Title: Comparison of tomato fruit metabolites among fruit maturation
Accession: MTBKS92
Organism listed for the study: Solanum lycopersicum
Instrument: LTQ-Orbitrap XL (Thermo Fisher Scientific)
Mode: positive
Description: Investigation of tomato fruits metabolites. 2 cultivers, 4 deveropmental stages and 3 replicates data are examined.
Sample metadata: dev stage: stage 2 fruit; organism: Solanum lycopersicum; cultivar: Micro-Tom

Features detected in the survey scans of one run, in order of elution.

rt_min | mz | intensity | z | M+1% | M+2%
1.32 | 139.003 | 2.2e5 | - | - | -
1.32 | 256.129 | 1.8e5 | - | - | -
1.32 | 250.038 | 1.8e5 | - | - | -
1.32 | 104.053 | 1.7e5 | - | - | -
1.32 | 233.059 | 1.5e5 | - | - | -
1.32 | 154.086 | 1.3e5 | - | - | -
1.32 | 470.144 | 1.2e5 | - | - | -
1.32 | 282.120 | 1.1e5 | - | - | -
1.32 | 123.047 | 1.1e5 | - | - | -
1.32 | 239.113 | 1.1e5 | - | - | -
1.32 | 144.102 | 1.0e5 | - | - | -
1.32 | 410.074 | 7.3e4 | - | - | -
1.32 | 211.058 | 7.3e4 | - | - | -
1.32 | 137.060 | 7.3e4 | - | - | -
1.32 | 274.092 | 7.1e4 | - | - | -
1.32 | 321.093 | 7.1e4 | - | - | -
1.32 | 786.142 | 6.9e4 | - | - | -
1.32 | 327.452 | 6.9e4 | - | - | -
1.32 | 594.115 | 6.7e4 | - | - | -
1.32 | 500.118 | 6.7e4 | - | - | -
1.32 | 427.100 | 6.5e4 | - | - | -
1.32 | 256.139 | 5.9e4 | - | - | -
1.32 | 218.102 | 5.7e4 | - | - | -
1.32 | 245.113 | 5.3e4 | - | - | -
1.32 | 233.113 | 4.9e4 | - | - | -
1.32 | 577.816 | 4.2e4 | - | - | -
1.32 | 107.070 | 4.1e4 | - | - | -
1.34 | 188.092 | 2.9e5 | - | - | -
1.34 | 322.077 | 2.4e5 | - | - | -
1.34 | 206.066 | 1.6e5 | - | - | -
1.34 | 404.035 | 1.1e5 | - | - | -
1.34 | 192.087 | 1.0e5 | - | - | -
1.34 | 120.066 | 9.5e4 | - | - | -
1.34 | 151.152 | 9.1e4 | - | - | -
1.34 | 131.053 | 7.5e4 | - | - | -
1.34 | 142.638 | 6.7e4 | - | - | -
1.34 | 666.209 | 4.1e4 | - | - | -
1.34 | 152.071 | 4.0e4 | - | - | -
1.36 | 308.021 | 3.7e5 | 2 | 23 | -
1.36 | 599.058 | 2.3e5 | 1 | 26 | -
1.36 | 393.983 | 9.1e4 | - | - | -
1.36 | 224.095 | 8.1e4 | - | - | -
1.36 | 344.091 | 7.6e4 | - | - | -
1.36 | 173.140 | 7.2e4 | - | - | -
1.38 | 615.035 | 2.9e5 | 1 | 19 | -
1.38 | 437.104 | 1.4e5 | - | - | -
1.38 | 210.057 | 1.4e5 | - | - | -
1.38 | 601.047 | 9.8e4 | - | - | -
1.38 | 807.062 | 9.6e4 | - | - | -
1.38 | 338.075 | 6.9e4 | - | - | -
1.38 | 442.976 | 4.9e4 | - | - | -
1.40 | 314.144 | 1.4e5 | - | - | -
1.40 | 454.130 | 7.5e4 | - | - | -
1.40 | 361.153 | 6.9e4 | - | - | -
1.40 | 436.985 | 6.6e4 | - | - | -
1.40 | 631.198 | 6.3e4 | - | - | -
1.43 | 105.055 | 3.7e5 | - | - | -
1.43 | 267.107 | 2.8e5 | - | - | -
1.43 | 180.087 | 2.7e5 | 1 | 6 | -
1.43 | 305.063 | 2.0e5 | - | - | -
1.43 | 225.043 | 1.4e5 | - | - | -
1.43 | 423.008 | 8.8e4 | - | - | -
1.43 | 513.054 | 7.5e4 | - | - | -
1.43 | 258.108 | 5.3e4 | - | - | -
1.45 | 398.202 | 1.8e5 | - | - | -
1.45 | 158.045 | 1.6e5 | - | - | -
1.45 | 221.092 | 1.4e5 | - | - | -
1.45 | 212.008 | 1.3e5 | - | - | -
1.45 | 402.161 | 1.1e5 | - | - | -
1.45 | 427.017 | 9.6e4 | - | - | -
1.45 | 200.055 | 6.6e4 | - | - | -
1.45 | 136.508 | 4.3e4 | - | - | -
1.45 | 278.095 | 3.9e4 | - | - | -
1.48 | 324.129 | 3.0e5 | 1 | 14 | -
1.48 | 241.155 | 1.9e5 | - | - | -
1.48 | 287.980 | 1.9e5 | 1 | 8 | 12
1.48 | 214.071 | 1.7e5 | - | - | -
1.48 | 232.082 | 1.5e5 | - | - | -
1.48 | 322.107 | 1.2e5 | - | - | -
1.48 | 450.118 | 1.0e5 | - | - | -
1.48 | 262.998 | 9.0e4 | - | - | -
1.48 | 300.192 | 7.9e4 | - | - | -
1.48 | 307.150 | 6.1e4 | - | - | -
1.48 | 236.999 | 5.2e4 | - | - | -
1.48 | 363.176 | 4.4e4 | - | - | -
1.48 | 177.059 | 4.3e4 | - | - | -
1.48 | 345.166 | 4.3e4 | - | - | -
1.48 | 578.082 | 3.9e4 | - | - | -
1.48 | 193.082 | 3.9e4 | - | - | -
1.50 | 408.186 | 1.5e5 | 1 | 17 | -
1.50 | 374.108 | 7.6e4 | - | - | -
1.50 | 294.155 | 7.1e4 | - | - | -
1.50 | 603.072 | 5.7e4 | - | - | -
1.50 | 302.039 | 5.6e4 | - | - | -
1.50 | 220.082 | 4.8e4 | - | - | -
1.50 | 472.112 | 4.3e4 | - | - | -
1.50 | 577.954 | 4.0e4 | - | - | -
1.52 | 176.092 | 3.3e5 | 1 | 9 | -
1.52 | 136.076 | 2.2e5 | - | - | -
1.52 | 362.086 | 1.5e5 | - | - | -
1.52 | 170.045 | 1.2e5 | - | - | -
1.52 | 342.139 | 7.3e4 | - | - | -
1.52 | 139.050 | 6.5e4 | - | - | -
1.52 | 524.197 | 6.4e4 | - | - | -
1.52 | 307.186 | 6.1e4 | - | - | -
1.52 | 397.056 | 5.5e4 | - | - | -
1.52 | 226.011 | 5.2e4 | - | - | -
1.52 | 205.082 | 5.1e4 | - | - | -
1.52 | 458.166 | 3.8e4 | - | - | -
1.54 | 206.102 | 1.8e5 | - | - | -
1.54 | 319.150 | 1.2e5 | - | - | -
1.54 | 704.225 | 1.2e5 | 1 | 37 | -
1.54 | 366.133 | 8.6e4 | - | - | -
1.54 | 426.009 | 4.6e4 | - | - | -
1.54 | 442.228 | 3.9e4 | - | - | -
1.56 | 276.108 | 3.1e5 | 1 | 12 | -
1.56 | 328.125 | 1.8e5 | 1 | 13 | -
1.56 | 474.218 | 1.8e5 | 1 | 18 | -
1.56 | 166.072 | 8.7e4 | - | - | -
1.56 | 133.099 | 6.0e4 | - | - | -
1.59 | 414.176 | 1.0e5 | - | - | -
1.59 | 425.213 | 7.9e4 | - | - | -
1.59 | 327.466 | 5.6e4 | - | - | -
1.59 | 332.074 | 5.5e4 | - | - | -
1.59 | 278.087 | 3.8e4 | - | - | -
1.61 | 269.101 | 3.7e5 | 1 | 10 | -
1.61 | 431.202 | 8.0e4 | - | - | -
1.61 | 199.128 | 7.1e4 | - | - | -
1.61 | 378.081 | 5.0e4 | - | - | -
1.61 | 561.215 | 4.8e4 | - | - | -
1.61 | 242.982 | 4.4e4 | - | - | -
1.61 | 577.920 | 4.0e4 | - | - | -
1.61 | 577.854 | 3.8e4 | - | - | -
1.63 | 384.223 | 1.7e5 | 1 | 12 | -
1.63 | 132.105 | 1.4e5 | - | - | -
1.63 | 194.085 | 4.4e4 | - | - | -
1.63 | 528.368 | 4.2e4 | - | - | -
1.63 | 514.050 | 4.1e4 | - | - | -
1.63 | 327.477 | 3.9e4 | - | - | -
1.65 | 268.115 | 7.6e4 | - | - | -
1.65 | 191.103 | 4.0e4 | - | - | -
1.67 | 390.212 | 1.3e5 | 1 | 16 | -
1.69 | 187.155 | 9.4e4 | - | - | -
1.71 | 145.050 | 3.5e5 | - | - | -
1.71 | 190.071 | 2.4e5 | - | - | -
1.71 | 154.050 | 7.0e4 | - | - | -
1.73 | 229.155 | 1.5e5 | 1 | 11 | 8
1.73 | 233.113 | 8.8e4 | - | - | -
1.73 | 172.060 | 6.9e4 | - | - | -
1.73 | 149.081 | 6.2e4 | - | - | -
1.73 | 311.134 | 5.3e4 | - | - | -
1.76 | 291.084 | 1.2e5 | - | - | -
1.76 | 356.156 | 4.7e4 | - | - | -
1.78 | 328.160 | 1.5e5 | - | - | -
1.78 | 267.097 | 9.9e4 | - | - | -
1.78 | 429.223 | 8.8e4 | - | - | -
1.78 | 298.186 | 7.0e4 | - | - | -
1.78 | 322.055 | 5.8e4 | - | - | -
1.78 | 285.096 | 4.3e4 | - | - | -
1.81 | 512.197 | 1.9e5 | 1 | 16 | -
1.81 | 567.191 | 9.0e4 | - | - | -
1.81 | 336.122 | 6.2e4 | - | - | -
1.81 | 151.097 | 5.7e4 | - | - | -
1.81 | 460.194 | 4.8e4 | - | - | -
1.81 | 171.065 | 4.3e4 | - | - | -
1.84 | 322.107 | 2.2e5 | 1 | 12 | -
1.84 | 168.088 | 3.9e4 | - | - | -
1.87 | 284.134 | 5.9e4 | - | - | -
1.90 | 383.145 | 9.1e4 | - | - | -
1.90 | 234.097 | 6.3e4 | - | - | -
1.90 | 380.155 | 5.7e4 | - | - | -
1.90 | 360.129 | 4.3e4 | - | - | -
1.93 | 453.186 | 2.1e5 | 1 | 23 | -
1.93 | 614.229 | 6.7e4 | - | - | -
1.93 | 280.995 | 5.2e4 | - | - | -
1.96 | 322.150 | 1.6e5 | 1 | 12 | -
1.96 | 315.048 | 9.5e4 | - | - | -
1.99 | 206.102 | 1.1e5 | - | - | -
1.99 | 327.453 | 4.6e4 | - | - | -
1.99 | 240.134 | 4.1e4 | - | - | -
1.99 | 346.113 | 3.9e4 | - | - | -
2.03 | 298.150 | 2.7e5 | 1 | 11 | -
2.03 | 379.160 | 5.0e4 | - | - | -
2.06 | 184.060 | 2.8e5 | 1 | 8 | -
2.06 | 325.113 | 2.2e5 | - | - | -
2.06 | 348.129 | 1.2e5 | 1 | 13 | -
2.09 | 199.096 | 1.1e5 | - | - | -
2.12 | 223.118 | 7.9e4 | - | - | -
2.12 | 181.086 | 5.0e4 | - | - | -
2.16 | 217.107 | 7.6e4 | - | - | -
2.16 | 140.034 | 4.1e4 | - | - | -
2.16 | 240.144 | 4.0e4 | - | - | -
2.19 | 327.447 | 3.8e4 | - | - | -
2.22 | 225.080 | 7.5e4 | - | - | -
2.28 | 235.184 | 4.4e4 | - | - | -
2.28 | 282.155 | 3.9e4 | - | - | -
2.30 | 314.144 | 1.1e5 | - | - | -
2.30 | 168.102 | 7.0e4 | - | - | -
2.30 | 304.139 | 6.1e4 | - | - | -
2.30 | 252.108 | 6.0e4 | - | - | -
